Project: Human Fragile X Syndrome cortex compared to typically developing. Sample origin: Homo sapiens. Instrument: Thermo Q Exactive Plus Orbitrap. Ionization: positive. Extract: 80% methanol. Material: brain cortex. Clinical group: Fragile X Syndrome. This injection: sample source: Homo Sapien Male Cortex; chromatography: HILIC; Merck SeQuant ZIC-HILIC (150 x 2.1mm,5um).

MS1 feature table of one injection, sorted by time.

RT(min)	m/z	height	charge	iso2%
1.89	151.075	9.9e4	-	-
1.89	229.143	9.8e4	-	-
1.89	177.055	9.5e4	-	-
1.89	349.201	9.3e4	-	-
1.89	306.191	8.8e4	-	-
1.89	239.164	8.6e4	-	-
1.89	235.169	8.2e4	-	-
1.89	265.143	6.1e4	-	-
1.92	103.956	5.8e5	-	-
1.92	468.308	5.8e5	-	-
1.92	95.086	4.3e5	-	-
1.92	118.065	4.3e5	-	-
1.92	101.060	3.5e5	-	-
1.92	137.096	3.1e5	-	-
1.92	113.060	3.0e5	-	-
1.92	141.091	3.0e5	-	-
1.92	281.196	2.7e5	-	-
1.92	139.075	2.5e5	-	-
1.92	90.092	2.4e5	-	-
1.92	200.201	2.2e5	-	-
1.92	328.233	2.1e5	-	-
1.92	251.185	2.0e5	-	-
1.92	211.133	2.0e5	-	-
1.92	81.070	2.0e5	-	-
1.92	107.086	2.0e5	-	-
1.92	205.122	1.8e5	-	-
1.92	261.127	1.8e5	-	-
1.92	125.096	1.8e5	-	-
1.92	237.170	1.8e5	-	-
1.92	298.147	1.8e5	-	-
1.92	311.206	1.7e5	-	-
1.92	207.138	1.7e5	-	-
1.92	197.117	1.6e5	-	-
1.92	131.070	1.6e5	-	-
1.92	125.060	1.4e5	-	-
1.92	352.233	1.3e5	-	-
1.92	324.202	1.3e5	-	-
1.92	495.379	1.3e5	-	-
1.92	343.295	1.3e5	-	-
1.92	209.117	1.2e5	-	-
1.92	620.426	1.1e5	-	-
1.92	246.170	1.1e5	-	-
1.92	185.117	1.1e5	-	-
1.92	476.307	1.0e5	-	-
1.92	292.175	9.2e4	-	-
1.92	144.138	8.4e4	-	-
1.92	214.099	7.4e4	-	-
1.92	244.100	7.4e4	-	-
1.92	113.096	7.2e4	-	-
1.92	241.143	7.0e4	-	-
1.94	530.530	6.5e5	1	-
1.94	111.092	6.0e5	-	-
1.94	303.174	5.8e5	1	-
1.94	172.112	5.7e5	-	-
1.94	168.069	5.6e5	-	-
1.94	267.180	5.5e5	-	-
1.94	558.561	5.4e5	1	-
1.94	264.269	4.5e5	-	-
1.94	183.186	4.1e5	-	-
1.94	139.123	4.1e5	-	-
1.94	169.086	3.8e5	-	-
1.94	114.128	3.6e5	-	-
1.94	278.038	3.2e5	-	-
1.94	274.274	2.5e5	-	-
1.94	165.091	2.5e5	-	-
1.94	183.102	2.4e5	-	-
1.94	292.300	2.3e5	-	-
1.94	288.253	2.1e5	-	-
1.94	86.006	2.1e5	-	-
1.94	227.128	2.0e5	-	-
1.94	99.092	1.7e5	-	-
1.94	209.154	1.6e5	-	-
1.94	280.097	1.5e5	-	-
1.94	83.050	1.4e5	-	-
1.94	304.248	1.4e5	-	-
1.94	101.108	1.2e5	-	-
1.94	472.303	1.1e5	-	-
1.94	284.207	1.1e5	-	-
1.94	168.066	1.0e5	-	-
1.94	488.277	9.7e4	-	-
1.94	206.154	9.6e4	-	-
1.94	138.128	8.9e4	-	-
1.94	496.378	8.3e4	-	-
1.94	467.348	7.3e4	-	-
1.96	198.185	6.2e5	-	-
1.96	180.175	6.0e5	-	-
1.96	208.170	3.8e5	-	-
1.96	388.254	2.8e5	-	-
1.96	316.158	2.3e5	-	-
1.96	174.058	2.2e5	-	-
1.96	533.326	2.1e5	-	-
1.96	163.148	2.1e5	-	-
1.96	181.159	1.9e5	-	-
1.96	376.190	1.6e5	-	-
1.96	297.191	1.3e5	-	-
1.99	132.102	4.9e5	-	-
1.99	353.232	2.6e5	-	-
1.99	327.201	2.1e5	-	-
1.99	330.137	1.8e5	-	-
1.99	314.217	1.6e5	-	-
1.99	314.142	1.5e5	-	-
1.99	462.267	1.4e5	-	-
1.99	480.278	1.3e5	-	-
1.99	296.131	1.2e5	-	-
1.99	498.286	1.2e5	-	-
1.99	193.144	1.1e5	-	-
1.99	227.164	1.1e5	-	-
1.99	173.133	9.0e4	-	-
1.99	290.104	8.8e4	-	-
1.99	315.195	8.6e4	-	-
2.01	212.165	5.9e5	-	-
2.01	344.228	5.3e5	-	-
2.01	223.154	5.0e5	-	-
2.01	121.029	4.5e5	-	-
2.01	253.164	4.3e5	-	-
2.01	278.142	4.1e5	-	-
2.01	342.239	3.4e5	-	-
2.01	332.153	2.1e5	-	-
2.01	289.158	2.0e5	-	-
2.01	256.081	1.6e5	-	-
2.01	230.175	1.5e5	-	-
2.01	151.039	1.5e5	-	-
2.01	583.198	1.2e5	-	-
2.01	582.259	1.2e5	-	-
2.01	287.142	1.1e5	-	-
2.01	372.184	9.7e4	-	-
2.01	196.060	8.4e4	-	-
2.01	184.170	8.0e4	-	-
2.01	288.127	7.4e4	-	-
2.01	180.102	6.3e4	-	-
2.04	156.138	6.4e5	1	-
2.04	263.143	5.7e5	-	-
2.04	274.110	4.5e5	-	-
2.04	202.090	4.5e5	-	-
2.04	312.126	3.2e5	-	-
2.04	483.343	3.1e5	-	-
2.04	240.142	2.9e5	-	-
2.04	256.100	2.3e5	-	-
2.04	302.207	2.2e5	-	-
2.04	948.330	2.2e5	-	-
2.04	490.286	2.0e5	-	-
2.04	289.047	2.0e5	-	-
2.04	264.127	1.7e5	-	-
2.04	191.107	1.5e5	-	-
2.04	272.095	1.2e5	-	-
2.04	651.354	1.0e5	-	-
2.04	153.127	8.5e4	-	-
2.04	212.128	8.4e4	-	-
2.04	260.095	7.9e4	-	-
2.06	198.149	5.4e5	-	-
2.06	209.138	4.7e5	-	-
2.06	486.293	4.0e5	-	-
2.06	256.175	3.0e5	-	-
2.06	358.207	2.9e5	-	-
2.06	133.086	2.7e5	-	-
2.06	557.329	2.4e5	-	-
2.06	200.074	2.3e5	-	-
2.06	332.218	2.1e5	-	-
2.06	328.223	2.1e5	-	-
2.06	220.060	1.9e5	-	-
2.06	89.060	1.9e5	-	-
2.06	148.043	1.7e5	-	-
2.06	177.112	1.6e5	-	-
2.06	248.132	1.5e5	-	-
2.06	230.121	1.4e5	-	-
2.06	318.181	1.4e5	-	-
2.06	304.158	1.4e5	-	-
2.06	434.196	1.3e5	-	-
2.06	361.125	1.3e5	-	-
2.06	170.154	1.2e5	-	-
2.06	462.190	1.2e5	-	-
2.06	314.181	1.2e5	-	-
2.06	257.149	1.0e5	-	-
2.06	198.059	9.6e4	-	-
2.06	245.139	8.6e4	-	-
2.06	170.118	8.0e4	-	-
2.06	208.097	7.5e4	-	-
2.06	184.133	7.0e4	-	-
2.09	195.088	4.1e5	-	-
2.09	249.127	3.3e5	-	-
2.09	415.255	1.5e5	-	-
2.09	371.265	1.5e5	-	-
2.09	288.191	1.4e5	-	-
2.09	609.361	1.3e5	-	-
2.09	368.229	1.2e5	-	-
2.09	488.298	1.2e5	-	-
2.09	228.123	1.1e5	-	-
2.09	187.144	8.1e4	-	-
2.09	290.075	7.9e4	-	-
2.09	297.154	7.6e4	-	-
2.11	185.129	5.3e5	-	-
2.11	98.072	2.9e5	-	-
2.11	143.118	2.1e5	-	-
2.11	110.072	1.4e5	-	-
2.11	112.087	1.4e5	-	-
2.11	172.133	1.4e5	-	-
2.11	191.085	1.2e5	-	-
2.11	737.420	9.5e4	-	-
2.11	174.113	8.3e4	-	-
2.11	198.113	8.2e4	-	-
2.11	201.160	7.2e4	-	-
2.11	188.176	6.7e4	-	-
2.11	210.113	6.4e4	-	-
2.13	520.313	2.9e5	1	-
2.13	184.061	1.9e5	-	-
2.13	212.085	1.5e5	-	-
2.13	154.086	8.4e4	-	-
2.16	156.102	2.2e5	-	-
2.18	190.053	2.5e5	-	-
2.18	126.092	1.8e5	-	-
2.18	156.042	1.7e5	-	-
2.18	219.080	1.2e5	-	-
2.18	217.106	1.1e5	-	-
2.18	140.107	9.9e4	-	-
2.18	243.134	8.9e4	-	-
2.18	352.183	8.7e4	-	-
2.18	183.095	6.6e4	-	-
2.18	145.134	6.3e4	-	-
2.18	235.111	5.8e4	-	-
2.21	260.186	8.5e4	-	-
2.21	208.064	6.7e4	-	-
2.21	308.091	6.5e4	-	-
2.21	199.170	5.0e4	-	-
2.23	295.165	2.7e5	-	-
2.23	165.112	6.1e4	-	-
2.23	413.239	4.5e4	-	-
2.23	118.090	4.3e4	-	-
2.26	119.086	4.5e5	-	-
2.26	186.058	2.2e5	-	-
2.26	773.944	6.5e4	-	-
2.26	240.134	4.5e4	-	-
2.28	178.035	6.9e4	-	-
2.28	99.027	6.4e4	-	-
2.28	266.122	5.7e4	-	-
2.28	118.082	5.6e4	-	-
2.28	357.213	4.8e4	-	-
2.30	217.155	2.7e5	-	-
2.30	232.191	2.6e5	-	-
2.30	222.079	1.9e5	-	-
2.30	202.053	1.1e5	-	-
2.30	227.175	8.1e4	-	-
2.30	215.094	5.7e4	-	-
2.30	105.074	5.7e4	-	-
2.30	184.170	4.2e4	-	-
2.30	135.117	4.0e4	-	-
2.30	354.213	3.5e4	-	-
2.30	146.027	3.4e4	-	-
2.33	145.032	1.9e5	-	-
2.33	174.076	9.9e4	-	-
2.33	300.192	8.6e4	-	-
2.33	222.116	5.2e4	-	-
2.33	124.112	4.5e4	-	-
2.35	190.107	3.8e5	-	-
2.35	237.123	2.2e5	-	-
2.35	138.091	2.1e5	-	-
2.35	330.202	1.0e5	-	-
2.35	212.081	4.7e4	-	-
2.35	235.080	4.5e4	-	-
2.35	139.087	4.2e4	-	-
2.35	216.123	3.3e4	-	-
2.38	124.076	9.5e4	-	-
2.38	120.102	7.6e4	-	-
2.38	151.075	3.5e4	-	-
2.38	186.124	3.1e4	-	-
2.40	105.954	4.7e5	-	-
2.40	74.072	3.6e5	-	-
2.40	158.083	1.2e5	-	-
2.40	87.092	1.0e5	-	-
2.40	122.097	8.6e4	-	-
2.40	137.071	8.3e4	-	-
2.40	157.170	6.2e4	-	-
2.40	393.297	4.5e4	-	-
2.40	112.051	4.3e4	-	-
2.40	134.071	3.6e4	-	-
2.40	165.139	3.3e4	-	-
2.42	83.061	3.9e5	-	-
2.42	116.053	1.3e5	-	-
2.42	112.076	9.6e4	-	-
2.42	210.029	4.4e4	-	-
2.42	149.071	3.9e4	-	-
2.45	104.053	4.9e5	-	-
2.45	152.071	4.6e5	1	-
2.45	265.118	4.0e5	-	-
2.45	122.081	3.2e5	-	-
2.45	130.050	1.2e5	-	-
2.45	114.055	5.9e4	-	-
2.45	191.111	5.3e4	-	-
2.45	129.066	4.8e4	-	-
2.45	228.196	4.5e4	-	-
2.45	197.165	3.6e4	-	-
2.45	314.342	3.2e4	-	-
2.47	133.032	3.5e5	-	-
2.47	98.060	2.5e5	-	-
2.47	193.072	2.0e5	-	-
2.47	253.128	5.8e4	-	-
2.47	159.149	4.2e4	-	-
2.47	389.345	3.7e4	-	-
2.47	115.076	3.1e4	-	-
2.50	214.050	1.4e5	-	-
2.50	169.097	1.4e5	-	-
2.50	168.123	8.4e4	-	-
2.50	566.550	3.7e4	-	-
2.50	168.138	3.6e4	-	-
2.50	287.100	3.3e4	-	-
2.52	70.066	1.5e5	-	-
2.52	182.009	3.3e4	-	-
2.52	550.628	3.1e4	-	-
2.55	298.347	1.1e5	-	-
2.55	171.142	4.6e4	-	-
2.55	85.051	4.0e4	-	-
2.55	88.040	3.9e4	-	-
2.55	186.222	3.7e4	-	-
2.55	122.060	3.5e4	-	-
2.57	146.063	5.3e5	-	-
2.57	119.086	4.7e5	-	-
2.57	530.530	3.1e5	-	-
2.57	558.561	2.9e5	-	-
2.57	264.268	2.0e5	-	-
2.57	110.060	1.6e5	-	-
2.57	292.300	1.4e5	-	-
2.57	143.082	9.0e4	-	-
2.57	237.196	8.7e4	-	-
2.57	118.091	4.0e4	-	-
2.57	148.133	3.0e4	-	-
2.59	153.139	5.7e4	-	-
2.59	126.066	4.9e4	-	-
2.59	186.185	4.3e4	-	-
2.59	470.420	4.3e4	-	-
2.59	383.229	4.0e4	-	-
2.62	100.076	4.4e5	-	-
2.62	286.958	6.8e4	-	-
2.62	146.081	6.3e4	-	-
2.62	137.046	5.3e4	-	-
2.62	114.062	4.9e4	-	-
2.62	193.095	4.7e4	-	-
2.62	120.066	4.2e4	-	-
2.62	199.217	3.9e4	-	-
2.62	114.071	3.9e4	-	-
2.62	140.071	3.7e4	-	-
2.64	206.139	1.1e5	-	-
2.64	166.098	3.9e4	-	-
2.67	224.914	1.3e5	-	-
2.67	191.085	8.5e4	-	-
2.67	134.060	4.4e4	-	-
2.67	202.108	4.1e4	-	-
2.67	276.090	3.8e4	-	-
2.69	181.072	2.3e5	-	-
2.69	103.956	2.1e5	-	-
2.69	183.186	1.5e5	-	-
2.69	290.074	7.4e4	-	-
2.69	280.036	5.7e4	-	-
2.69	150.055	4.9e4	-	-
2.69	202.123	4.2e4	-	-
2.69	146.027	3.3e4	-	-
2.72	435.167	1.3e5	-	-
2.72	132.044	8.2e4	-	-
2.72	191.164	6.1e4	-	-
2.72	382.161	4.5e4	-	-
2.72	205.072	4.5e4	-	-
2.72	206.067	4.2e4	-	-
2.72	156.050	3.8e4	-	-
2.72	176.054	3.6e4	-	-
2.74	208.133	3.7e4	-	-
2.74	115.055	3.6e4	-	-
2.74	167.107	3.5e4	-	-
2.76	123.041	1.6e5	-	-
2.76	180.066	8.0e4	-	-
2.76	167.082	4.8e4	-	-
2.76	134.081	4.3e4	-	-
2.76	196.133	2.9e4	-	-
2.79	320.160	5.3e4	-	-
2.79	140.082	4.6e4	-	-
2.79	298.097	4.5e4	-	-
2.79	314.342	3.9e4	-	-
2.79	354.409	3.5e4	-	-
2.81	119.086	6.0e5	-	-
2.81	127.087	7.9e4	-	-
2.81	400.244	7.2e4	-	-
2.81	243.134	6.0e4	-	-
2.81	316.187	5.8e4	-	-
2.81	213.185	5.0e4	-	-
2.81	111.117	4.8e4	-	-
2.81	75.056	3.2e4	-	-
2.84	174.022	1.2e5	-	-
2.84	316.284	8.6e4	-	-
2.84	277.118	8.5e4	-	-
2.84	102.055	7.4e4	-	-
2.84	312.362	4.6e4	-	-
2.84	234.185	4.3e4	-	-
2.84	165.102	4.3e4	-	-
2.84	137.025	3.3e4	-	-
2.86	245.070	7.5e4	-	-
2.86	285.334	6.4e4	-	-
2.86	118.069	5.6e4	-	-
2.86	99.056	4.6e4	-	-
2.88	214.253	9.7e4	-	-
2.88	116.062	6.3e4	-	-
2.91	96.045	5.5e5	-	-
2.91	435.167	4.9e5	-	-
2.91	530.530	4.0e5	-	-
